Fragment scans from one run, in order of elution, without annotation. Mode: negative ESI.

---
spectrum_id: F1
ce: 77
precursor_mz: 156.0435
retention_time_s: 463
mass: [45.9935, 61.9884]
I: [24, 1000]

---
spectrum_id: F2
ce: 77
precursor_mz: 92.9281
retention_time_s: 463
mass: [50.4727, 54.3669, 61.4094, 92.9282]
I: [56, 53, 61, 1000]

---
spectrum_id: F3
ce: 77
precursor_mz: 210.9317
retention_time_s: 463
mass: [61.9885, 99.8524, 170.1146]
I: [1000, 27, 27]

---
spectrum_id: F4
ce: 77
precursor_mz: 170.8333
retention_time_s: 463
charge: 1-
mass: [50.0129, 162.0332, 170.8335]
I: [8, 7, 1000]

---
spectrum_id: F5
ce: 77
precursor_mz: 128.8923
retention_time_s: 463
mass: [121.0319, 123.0740, 128.8923]
I: [6, 6, 1000]

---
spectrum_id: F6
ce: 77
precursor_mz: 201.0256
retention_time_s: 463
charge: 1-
mass: [59.0139, 157.0364, 163.8403, 165.8360, 201.0257]
I: [1000, 64, 15, 23, 58]

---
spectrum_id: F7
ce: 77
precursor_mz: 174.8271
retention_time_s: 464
mass: [76.3825, 79.1450, 140.7405, 148.1853, 174.8284]
I: [19, 18, 20, 16, 1000]

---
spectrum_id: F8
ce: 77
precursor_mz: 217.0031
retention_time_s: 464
mass: [59.0139, 112.0190, 174.9926]
I: [1000, 59, 230]

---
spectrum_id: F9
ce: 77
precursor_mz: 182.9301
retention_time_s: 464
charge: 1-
mass: [45.9935, 61.9884, 182.9303]
I: [31, 1000, 285]

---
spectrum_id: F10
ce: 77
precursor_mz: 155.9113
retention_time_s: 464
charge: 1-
mass: [45.9934, 61.9884, 155.9113]
I: [33, 1000, 345]

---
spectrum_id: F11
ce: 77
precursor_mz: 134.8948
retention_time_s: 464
mass: [75.9694, 99.9259, 134.8948]
I: [8, 117, 1000]

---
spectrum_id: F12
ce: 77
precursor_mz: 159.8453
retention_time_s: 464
mass: [45.9934, 61.9884, 63.9927, 71.9633, 90.8882, 144.8829, 159.8455]
I: [28, 1000, 23, 21, 16, 16, 173]

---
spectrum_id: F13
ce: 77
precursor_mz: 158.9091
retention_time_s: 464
mass: [61.9884, 99.9264, 116.9286, 158.9092]
I: [1000, 54, 53, 393]

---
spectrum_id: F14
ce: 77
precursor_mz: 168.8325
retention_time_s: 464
mass: [149.0291, 168.8363]
I: [8, 1000]

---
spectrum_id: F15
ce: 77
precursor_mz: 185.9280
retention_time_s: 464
mass: [61.9884, 72.0092, 125.0709, 169.0610, 185.9286]
I: [1000, 135, 193, 213, 142]

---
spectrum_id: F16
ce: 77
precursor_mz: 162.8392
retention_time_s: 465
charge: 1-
mass: [54.0809, 162.8399]
I: [6, 1000]

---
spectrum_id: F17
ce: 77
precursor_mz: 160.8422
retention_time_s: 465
mass: [61.9883, 81.0989, 116.9294, 160.8423]
I: [24, 8, 11, 1000]

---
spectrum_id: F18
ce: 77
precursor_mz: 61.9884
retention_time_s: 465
mass: [45.9935, 61.9884]
I: [81, 1000]

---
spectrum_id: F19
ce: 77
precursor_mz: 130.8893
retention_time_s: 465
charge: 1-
mass: [130.8556, 130.8894, 131.0722]
I: [5, 1000, 7]

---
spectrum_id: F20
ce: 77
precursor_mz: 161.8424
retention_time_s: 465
mass: [61.9782, 61.9886, 65.9660, 161.8422]
I: [94, 315, 82, 1000]

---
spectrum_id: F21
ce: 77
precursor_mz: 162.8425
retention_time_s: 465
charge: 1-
mass: [50.9140, 72.1009, 162.8400]
I: [6, 6, 1000]

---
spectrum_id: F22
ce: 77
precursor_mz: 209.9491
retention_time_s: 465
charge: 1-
mass: [61.9884, 209.9492]
I: [1000, 131]

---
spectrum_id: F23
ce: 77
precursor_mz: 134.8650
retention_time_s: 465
mass: [99.9260, 134.8656]
I: [199, 1000]

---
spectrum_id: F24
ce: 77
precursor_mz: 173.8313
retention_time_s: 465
mass: [53.3740, 58.5176, 116.1236, 173.8315]
I: [136, 151, 149, 1000]

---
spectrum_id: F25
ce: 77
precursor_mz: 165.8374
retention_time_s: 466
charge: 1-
mass: [79.9576, 147.9252, 165.8375]
I: [25, 21, 1000]

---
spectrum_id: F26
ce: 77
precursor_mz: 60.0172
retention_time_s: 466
mass: [60.0173]
I: [1000]

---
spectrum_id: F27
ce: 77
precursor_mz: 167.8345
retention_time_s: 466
mass: [50.7287, 58.4471, 89.6921, 116.4890, 132.8682, 160.8461, 167.8345]
I: [59, 54, 67, 59, 268, 61, 1000]

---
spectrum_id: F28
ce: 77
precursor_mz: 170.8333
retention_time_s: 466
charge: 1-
mass: [148.0313, 170.8334]
I: [8, 1000]

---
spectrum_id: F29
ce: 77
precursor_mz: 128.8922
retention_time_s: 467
mass: [128.8923, 128.9315, 129.0394, 129.0555]
I: [1000, 6, 5, 6]

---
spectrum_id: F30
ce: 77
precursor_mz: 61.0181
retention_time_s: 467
mass: [61.0181]
I: [1000]

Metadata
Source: Escherichia coli
Mass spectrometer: Thermo Orbitrap Exploris 240
Material: bacterial cell pellet
Time: 4 h
Strain: clinical isolate
Treatment: untreated growth control
Study: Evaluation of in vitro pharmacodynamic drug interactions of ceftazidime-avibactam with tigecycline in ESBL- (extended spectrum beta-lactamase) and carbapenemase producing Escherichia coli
